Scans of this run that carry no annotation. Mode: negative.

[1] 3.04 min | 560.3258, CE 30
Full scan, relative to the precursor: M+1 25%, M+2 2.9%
283.2608,51
500.2737,6
508.3396,100
510.3465,16
522.2475,5
524.2420,7

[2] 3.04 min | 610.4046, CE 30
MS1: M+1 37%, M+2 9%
311.2947,16
536.3722,100

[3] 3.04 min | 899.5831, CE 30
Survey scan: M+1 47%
436.2795,75
462.2961,100
536.3776,7

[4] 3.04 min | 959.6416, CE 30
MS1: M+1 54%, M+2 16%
436.2824,100
959.6461,33

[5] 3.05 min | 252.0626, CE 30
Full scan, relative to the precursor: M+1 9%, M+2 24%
61.9894,24
66.0017,100

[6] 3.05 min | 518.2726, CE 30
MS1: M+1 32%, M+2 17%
221.9995,10
436.2796,100
466.3250,5
518.2708,66

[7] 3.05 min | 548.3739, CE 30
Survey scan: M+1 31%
218.1036,16
255.2327,59
474.3395,100

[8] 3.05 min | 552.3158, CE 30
224.0660,10
253.2135,100
255.2334,10
275.1944,5
277.2164,5
283.2433,9
327.2312,23
429.2965,8
466.3326,33
474.3383,12
478.2879,58
478.3070,14
494.2125,12
500.2580,8

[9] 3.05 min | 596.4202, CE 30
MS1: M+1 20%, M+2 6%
508.3425,10
522.3878,100

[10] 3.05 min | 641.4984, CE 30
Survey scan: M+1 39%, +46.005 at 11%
124.0147,1
552.3194,1
639.4664,1
641.5051,100

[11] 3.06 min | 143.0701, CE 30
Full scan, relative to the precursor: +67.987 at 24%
61.0220,100

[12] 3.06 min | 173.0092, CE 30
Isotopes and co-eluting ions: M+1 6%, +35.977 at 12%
57.9774,100
109.0264,46

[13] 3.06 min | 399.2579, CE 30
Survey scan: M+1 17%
59.0152,35
71.0144,39
115.0904,65
130.0863,26
130.0952,70
172.0967,100
201.0290,65
242.1904,24
355.2787,86

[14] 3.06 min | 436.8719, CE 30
78.9590,31
140.0117,50
152.9959,5
196.0368,100
197.0399,25
239.2374,41
240.2411,41
375.2260,12
376.2312,27

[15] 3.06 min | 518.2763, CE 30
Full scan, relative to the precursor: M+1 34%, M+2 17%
196.0369,4
221.9987,5
436.2802,100
518.2711,54

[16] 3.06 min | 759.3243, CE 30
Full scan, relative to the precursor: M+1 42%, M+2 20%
283.2603,8
508.3405,52
759.3243,100

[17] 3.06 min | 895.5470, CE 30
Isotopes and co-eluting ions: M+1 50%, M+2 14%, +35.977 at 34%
436.2703,6
834.5164,1
895.5513,100

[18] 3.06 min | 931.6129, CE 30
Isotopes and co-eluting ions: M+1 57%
436.2799,100
895.5423,12
931.6255,19

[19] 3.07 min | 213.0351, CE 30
59.0149,14
71.0145,100

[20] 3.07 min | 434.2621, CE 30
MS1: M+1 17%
61.9912,7
78.9587,5
140.0120,13
196.0358,50
237.2218,15
373.2133,8
391.2227,13
434.2656,100

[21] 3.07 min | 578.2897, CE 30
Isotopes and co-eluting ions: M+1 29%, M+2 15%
518.2708,100

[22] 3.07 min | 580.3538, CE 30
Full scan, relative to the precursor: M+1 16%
71.0138,5
281.2477,38
494.3607,85
506.3242,100
520.2733,15

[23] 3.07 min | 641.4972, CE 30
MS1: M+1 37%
124.0172,1
641.4993,100

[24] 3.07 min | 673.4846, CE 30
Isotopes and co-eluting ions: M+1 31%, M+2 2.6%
140.0124,1
641.5016,2
673.4917,100

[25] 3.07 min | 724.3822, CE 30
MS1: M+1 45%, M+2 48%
201.0247,100
215.0252,8
229.0023,13
425.2845,4
545.2621,9
590.3311,46
673.4716,19
673.5037,26
673.5551,4

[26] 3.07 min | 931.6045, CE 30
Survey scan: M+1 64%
436.2803,100
895.5373,5
931.6138,17

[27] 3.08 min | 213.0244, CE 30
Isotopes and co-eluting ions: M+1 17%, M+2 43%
59.0139,22
71.0138,100

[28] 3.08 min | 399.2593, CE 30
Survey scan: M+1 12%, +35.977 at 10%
130.0858,50
143.1199,21
152.0770,33
211.1464,26
240.9946,82
242.1884,83
298.2408,76
355.2703,100

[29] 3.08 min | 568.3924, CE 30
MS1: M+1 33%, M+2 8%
494.3605,100

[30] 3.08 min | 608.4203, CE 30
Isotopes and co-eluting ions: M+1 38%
494.3607,73
522.3921,100
534.3446,11
548.2606,5

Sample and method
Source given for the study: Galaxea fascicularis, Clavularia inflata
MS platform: ABI Sciex 6600 TripleTOF
Material: whole coral holobiont
Method: HILIC, negative mode
Time: 72 h
Treatment: heat stress (33 °C)
Dataset: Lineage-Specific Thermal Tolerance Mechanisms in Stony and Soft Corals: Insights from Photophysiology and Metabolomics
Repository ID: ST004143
